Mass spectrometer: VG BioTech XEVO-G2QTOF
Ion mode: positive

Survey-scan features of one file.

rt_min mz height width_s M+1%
12.73 122.920 1.4e2 5 -
12.73 353.209 3.0e2 7 -
12.73 122.925 1.7e2 5 -
12.73 422.307 1.2e2 5 -
12.73 198.152 1.2e2 5 -
12.73 102.072 1.2e2 6 -
12.74 143.126 1.9e2 7 -
12.75 367.191 3.2e2 2 -
12.75 525.228 3.0e2 7 -
12.75 337.214 1.7e2 6 -
12.75 363.145 1.4e2 3 -
12.76 233.079 2.1e2 3 -
12.78 313.913 2.7e2 6 -
12.80 113.101 3.9e2 5 -
12.80 113.519 3.5e2 6 -
12.80 110.520 3.5e2 5 -
12.80 109.520 3.0e2 5 -
12.80 313.901 2.7e2 6 -
12.80 314.903 1.4e2 6 -
12.82 258.911 2.5e2 5 -
12.82 153.959 2.3e2 7 -
12.82 81.521 1.9e2 5 -
12.82 180.990 1.6e2 5 -
12.82 137.986 1.4e2 4 -
12.82 89.008 1.3e2 6 -
12.85 137.963 3.3e2 7 -
12.86 125.961 1.6e2 6 -
12.87 140.952 3.2e2 3 -
12.87 144.977 1.4e2 5 -
12.88 158.000 3.3e2 5 -
12.88 124.955 3.0e2 2 -
12.88 181.973 2.0e2 6 -
12.88 127.972 1.5e2 4 -
12.89 242.982 3.6e2 13 -
12.89 151.983 2.0e2 3 -
12.89 202.951 1.8e2 3 -
12.90 166.986 2.2e2 3 -
12.90 111.982 1.6e2 2 -
12.90 150.986 1.3e2 2 -
12.90 188.960 1.6e2 2 -
12.91 160.983 3.0e2 3 22
12.91 149.928 1.6e2 1 -
12.91 243.888 1.2e2 3 -
12.91 257.921 1.2e2 2 -
12.92 354.846 3.4e2 2 27
12.92 284.913 3.2e2 5 -
12.92 342.809 1.6e2 2 -
12.92 243.882 1.5e2 3 -
12.92 196.994 1.3e2 2 -
12.92 354.833 1.8e2 3 -
12.92 161.981 1.6e2 2 -
12.92 159.983 1.4e2 3 -
12.92 284.909 3.9e2 5 -
12.92 353.838 2.6e2 2 -
12.92 313.816 2.1e2 2 31
12.92 253.910 2.0e2 3 -
12.92 341.819 1.7e2 3 -
12.93 258.885 3.6e2 3 -
12.93 186.952 2.5e2 1 -
12.94 166.987 2.4e2 3 -
12.94 90.502 1.6e2 6 -
12.94 146.977 2.0e2 6 -
12.94 158.005 1.8e2 8 -
12.94 242.975 1.6e2 2 -
12.94 193.926 1.4e2 3 -
12.94 202.940 1.3e2 2 -
12.95 111.523 2.4e2 2 -
12.95 242.880 2.2e2 3 -
12.95 137.961 1.5e2 2 -
12.95 102.012 1.3e2 12 -
12.96 137.985 1.8e2 6 -
12.96 130.007 1.7e2 12 -
12.96 143.040 1.3e2 4 -
12.97 144.982 3.9e2 9 -
12.97 195.997 3.3e2 3 -
12.97 90.006 1.9e2 9 -
12.97 230.946 1.8e2 13 -
12.97 113.013 1.4e2 6 -
12.98 234.945 1.5e2 5 -
12.98 141.979 1.4e2 6 -
12.98 109.025 1.3e2 5 -
13.01 223.992 2.0e2 6 -
13.01 90.006 1.9e2 9 -
13.01 152.990 1.7e2 6 -
13.01 168.965 1.3e2 5 -
13.02 140.996 2.7e2 6 -
13.03 111.968 2.3e2 5 -
13.03 138.982 1.6e2 9 -
13.04 186.981 4.0e2 8 -
13.04 111.984 3.7e2 9 -
13.04 137.989 1.3e2 10 -
13.04 153.961 1.2e2 5 -
13.06 200.994 1.4e2 12 -
13.07 139.964 3.3e2 8 -
13.07 219.926 2.2e2 8 37
13.07 181.976 1.8e2 10 -
13.07 112.521 1.5e2 3 -
13.08 109.021 3.4e2 11 -
13.08 147.970 1.8e2 16 -
13.08 165.978 1.7e2 11 -
13.09 158.001 3.3e2 8 -
13.09 223.989 2.4e2 7 -
13.09 127.968 1.5e2 11 -
13.10 174.952 1.3e2 8 -
13.10 112.957 1.2e2 10 -
13.10 128.969 1.2e2 13 -
13.13 258.894 1.3e2 4 -
13.13 115.965 1.3e2 12 -
13.14 169.962 3.8e2 13 -
13.14 180.987 2.1e2 8 -
13.14 188.959 1.5e2 6 -
13.14 219.932 1.4e2 10 -
13.14 236.940 1.4e2 7 -
13.14 155.972 1.3e2 9 -
13.15 130.011 1.4e2 4 -
13.17 111.982 1.9e2 4 -
13.18 139.961 3.5e2 8 -
13.18 195.995 1.6e2 8 -
13.18 200.974 1.5e2 4 -
13.18 208.940 1.2e2 7 -
13.18 154.964 3.8e2 16 -
13.19 140.996 2.2e2 4 -
13.19 117.934 1.5e2 6 -
13.21 142.961 3.2e2 12 -
13.21 238.931 1.6e2 5 -
13.21 187.958 1.5e2 8 -
13.21 96.961 3.8e2 13 -
13.21 112.955 1.9e2 8 -
13.21 126.957 1.8e2 4 -
13.21 178.994 1.3e2 5 -
13.22 111.986 1.8e2 9 -
13.23 303.884 1.8e2 8 -
13.23 139.991 1.6e2 14 -
13.27 169.960 1.7e2 7 -
13.28 98.512 2.2e2 15 -
13.28 131.973 1.7e2 2 -
13.29 199.990 2.2e2 6 -
13.29 112.958 1.4e2 8 -
13.30 145.954 2.2e2 4 -
13.31 143.961 3.3e2 9 -
13.31 128.972 1.9e2 12 -
13.31 89.511 1.3e2 7 -
13.32 199.987 2.6e2 8 -
13.33 114.971 1.9e2 14 -
13.34 163.941 2.7e2 4 -
13.35 163.937 2.3e2 13 -
13.35 131.969 1.6e2 11 -
13.35 125.963 1.2e2 4 -
13.36 140.997 1.9e2 7 -
13.37 186.980 2.6e2 7 -
13.40 118.944 3.3e2 4 -
13.40 184.964 1.3e2 5 -
13.42 156.962 1.7e2 7 -
13.43 145.953 2.4e2 5 -
13.43 242.890 1.2e2 15 -
13.44 156.965 3.1e2 7 -
13.44 184.958 1.3e2 3 -
13.45 161.968 1.4e2 3 -
13.46 183.986 1.4e2 4 -
13.46 126.956 1.3e2 7 -
13.46 136.954 1.3e2 4 -
13.47 96.962 2.5e2 16 -
13.47 169.980 2.5e2 1 -
13.47 117.931 2.2e2 10 -
13.47 117.935 2.8e2 9 -
13.47 128.969 1.4e2 4 -
13.49 263.867 1.3e2 4 -
13.49 161.972 1.7e2 3 -
13.49 129.955 1.2e2 3 -
13.50 136.950 1.8e2 5 -
13.50 158.003 1.4e2 16 -
13.50 276.896 1.3e2 7 -
13.51 184.982 2.6e2 4 -
13.52 246.863 1.4e2 3 -
13.52 140.993 1.3e2 7 -
13.55 112.954 1.6e2 6 -
13.55 164.949 1.6e2 4 -
13.56 145.950 1.7e2 9 -
13.56 171.994 1.7e2 1 -
13.56 187.954 1.3e2 2 -
13.57 146.940 2.1e2 3 -
13.57 169.974 1.3e2 3 -
13.59 107.952 1.4e2 3 -
13.59 263.867 1.4e2 1 -
13.60 145.929 3.0e2 6 -
13.60 187.962 3.0e2 4 -
13.60 145.926 2.3e2 3 -
13.61 107.950 2.8e2 23 -
13.61 117.935 2.7e2 3 -
13.61 161.967 2.0e2 3 -
13.61 246.860 1.3e2 1 -
13.61 182.963 3.2e2 3 -
13.61 183.988 1.2e2 1 -
13.62 147.931 1.6e2 2 -
13.63 169.977 1.8e2 2 -
13.64 163.965 1.5e2 2 -
13.65 154.989 2.2e2 6 -
13.65 171.991 2.0e2 6 -
13.69 145.955 2.6e2 4 -
13.69 107.953 1.9e2 5 -
13.69 161.972 1.8e2 4 -
13.69 241.883 1.4e2 5 -
13.69 110.019 1.3e2 4 -
13.70 169.975 2.1e2 3 -
13.70 100.931 1.4e2 6 -
13.70 246.864 1.3e2 4 -
13.71 193.932 1.7e2 4 -
13.72 186.979 2.0e2 2 -
13.72 154.970 1.5e2 2 -
13.72 184.986 3.2e2 8 -
13.73 161.964 1.5e2 2 -
13.73 145.933 2.2e2 2 -
13.74 172.979 2.1e2 5 -
13.74 187.968 1.5e2 3 -
13.74 153.958 1.2e2 2 -
13.74 182.959 2.0e2 8 -
13.75 107.946 1.4e2 4 -
13.76 100.935 1.4e2 1 -
13.77 154.965 2.6e2 3 -
13.77 235.876 1.5e2 2 -
13.78 258.889 1.9e2 6 -
13.79 182.966 1.8e2 4 -
13.79 154.968 1.8e2 4 -
13.79 161.971 1.3e2 2 -
13.79 275.885 1.2e2 6 -
13.80 145.952 1.7e2 4 -
13.81 182.960 1.8e2 2 -
13.81 149.929 1.2e2 4 -
13.81 131.930 1.2e2 5 -
13.84 117.936 3.1e2 5 -
13.84 304.886 1.2e2 2 -
13.85 187.965 1.7e2 5 -
13.86 171.994 1.6e2 3 -
13.86 154.973 1.6e2 2 -
13.86 171.990 1.3e2 1 -
13.87 161.972 1.2e2 2 -
13.88 169.976 1.3e2 3 -
13.88 142.955 2.2e2 3 -
13.88 100.930 2.1e2 5 -
13.88 258.882 1.8e2 5 -
13.88 140.995 1.6e2 1 -
13.88 153.125 1.3e2 6 -
13.90 142.963 3.5e2 3 -
13.90 161.968 1.7e2 2 -
13.92 182.955 1.6e2 3 -
13.92 184.979 1.6e2 3 -
13.93 117.936 2.6e2 1 -
13.93 184.989 2.3e2 5 -
13.93 107.947 1.4e2 3 -
13.93 149.930 1.2e2 3 -
13.94 154.991 1.8e2 1 -
13.94 116.947 1.6e2 3 -
13.94 246.862 1.3e2 3 -
13.95 145.957 1.9e2 3 -
13.95 223.063 1.2e2 2 -
13.99 142.965 2.6e2 4 -
13.99 161.970 2.2e2 5 -
13.99 235.869 2.1e2 4 -
13.99 100.933 1.3e2 7 -
13.99 154.967 1.2e2 5 -
14.00 172.976 1.8e2 3 -
14.01 147.932 1.3e2 3 -
14.01 258.887 1.4e2 3 -
14.02 131.972 1.3e2 2 -
14.03 164.948 2.4e2 3 -
14.03 145.953 1.8e2 3 -
14.03 164.944 1.6e2 3 -
14.04 145.930 2.6e2 2 -
14.04 187.966 1.9e2 3 -
14.05 96.960 1.3e2 7 -
14.05 246.866 1.2e2 2 -
14.05 161.967 1.3e2 6 -
14.06 223.064 1.5e2 3 -
14.07 154.966 1.9e2 2 -
14.07 100.930 1.5e2 4 -
14.07 145.956 1.5e2 2 -
14.07 89.941 1.4e2 2 -
14.07 157.972 1.2e2 2 -
14.08 184.983 2.4e2 2 -
14.08 191.938 1.2e2 4 -
14.09 136.951 3.2e2 5 -
14.09 182.960 2.0e2 4 -
14.09 164.948 1.7e2 6 -
14.09 97.972 1.5e2 2 -
14.09 143.952 1.5e2 2 -
14.09 263.864 1.3e2 1 -
14.10 182.964 1.8e2 5 -
14.11 235.868 1.9e2 5 -
14.11 145.932 1.8e2 6 -
14.15 100.931 1.9e2 3 -
14.15 180.991 1.2e2 4 -
14.16 136.950 3.2e2 1 -
14.17 145.929 3.9e2 2 -
14.17 241.884 1.2e2 2 -
14.18 136.954 3.7e2 2 -
14.18 154.968 1.5e2 4 -
14.18 143.952 1.5e2 2 -
14.18 184.990 1.4e2 4 -
14.18 142.956 3.3e2 2 -
14.18 184.964 1.3e2 1 -
14.18 156.968 1.3e2 2 -
14.20 164.944 1.6e2 5 -
14.21 258.891 1.2e2 2 -
14.22 156.963 1.8e2 2 -
14.22 187.958 1.3e2 2 -
14.23 145.953 1.2e2 8 -
14.24 112.957 1.4e2 1 -
14.25 147.930 1.2e2 7 -
14.26 143.964 1.7e2 5 -
14.26 143.958 3.8e2 7 -
14.27 184.986 2.1e2 8 -
14.30 164.948 1.9e2 6 -
14.30 171.995 1.3e2 6 -
14.31 156.964 2.0e2 4 -
14.31 187.965 1.6e2 4 -
14.31 140.995 1.2e2 4 -
14.32 146.934 1.5e2 3 -
14.33 186.982 1.2e2 3 -
14.33 169.978 1.6e2 2 -
14.34 161.967 2.1e2 7 -
14.34 128.971 1.6e2 5 -
14.35 142.960 3.0e2 2 -
14.36 89.940 1.2e2 4 -
14.37 107.950 3.9e2 7 -
14.37 136.954 3.0e2 3 -
14.37 156.960 1.4e2 3 -
14.38 136.950 2.5e2 2 -
14.38 161.972 1.4e2 6 -
14.38 100.931 1.2e2 3 -
14.38 154.965 1.5e2 7 -
14.38 156.969 1.4e2 4 -
14.39 117.934 3.9e2 10 -
14.39 146.936 2.3e2 4 -
14.39 140.997 1.6e2 2 -
14.40 184.989 2.2e2 6 -
14.41 184.980 1.4e2 4 -
14.41 156.964 1.7e2 2 -
14.41 241.887 1.4e2 6 -
14.42 161.966 1.3e2 5 -
14.45 199.985 1.3e2 9 -
14.45 182.967 1.2e2 4 -
14.46 145.955 2.0e2 7 -
14.46 97.971 1.8e2 4 -
14.46 187.961 1.7e2 3 -
14.47 143.960 3.0e2 5 -
14.47 136.955 2.4e2 2 -
14.48 145.924 1.9e2 5 -
14.48 153.126 1.6e2 4 -
14.49 117.936 3.9e2 3 -
14.49 139.963 2.4e2 2 -
14.49 96.958 1.2e2 3 -
14.51 142.965 2.6e2 3 -
14.53 159.964 3.4e2 3 -
14.53 97.967 3.2e2 2 -
14.53 96.960 2.1e2 5 -
14.53 258.887 1.7e2 2 -
14.53 131.932 1.3e2 3 -
14.54 143.958 3.1e2 2 -
14.54 164.946 1.8e2 5 -
14.54 187.961 1.6e2 2 -
14.57 241.881 1.8e2 3 -
14.61 142.960 2.8e2 5 -
14.61 143.956 2.7e2 4 -
14.61 275.882 1.5e2 3 -
14.61 156.965 1.9e2 10 -
14.61 149.929 1.8e2 2 -
14.62 258.884 1.6e2 5 -
14.62 158.002 1.4e2 1 -
14.63 107.955 1.2e2 2 -
14.63 107.947 1.5e2 2 -
14.64 143.959 4.0e2 16 -
14.64 182.986 3.9e2 8 -
14.64 145.954 1.7e2 2 -
14.65 139.963 3.4e2 14 -
14.65 153.127 1.7e2 2 -
14.66 154.966 1.3e2 7 -
14.67 136.948 1.3e2 3 -
14.68 161.972 1.8e2 2 -
14.68 184.985 3.1e2 3 -
14.69 161.968 1.4e2 5 -
14.70 186.980 1.3e2 2 -
14.70 140.961 1.2e2 5 -
14.71 187.960 1.2e2 2 -
14.72 159.973 2.0e2 4 -
14.72 126.956 1.3e2 4 -
14.72 184.981 1.3e2 4 -
14.73 136.953 2.4e2 3 -
14.76 97.969 3.3e2 8 -
14.76 154.968 1.3e2 5 -
14.76 114.965 1.2e2 4 -
14.77 171.992 1.5e2 8 -
14.77 187.961 1.7e2 2 -
14.77 147.931 1.3e2 2 -
14.78 146.936 3.0e2 5 -
14.80 100.931 1.3e2 2 -
14.80 182.960 1.5e2 8 -
14.81 145.929 3.6e2 8 -
14.81 184.987 2.4e2 7 -
14.81 136.951 1.9e2 9 -
14.81 158.000 1.7e2 3 -
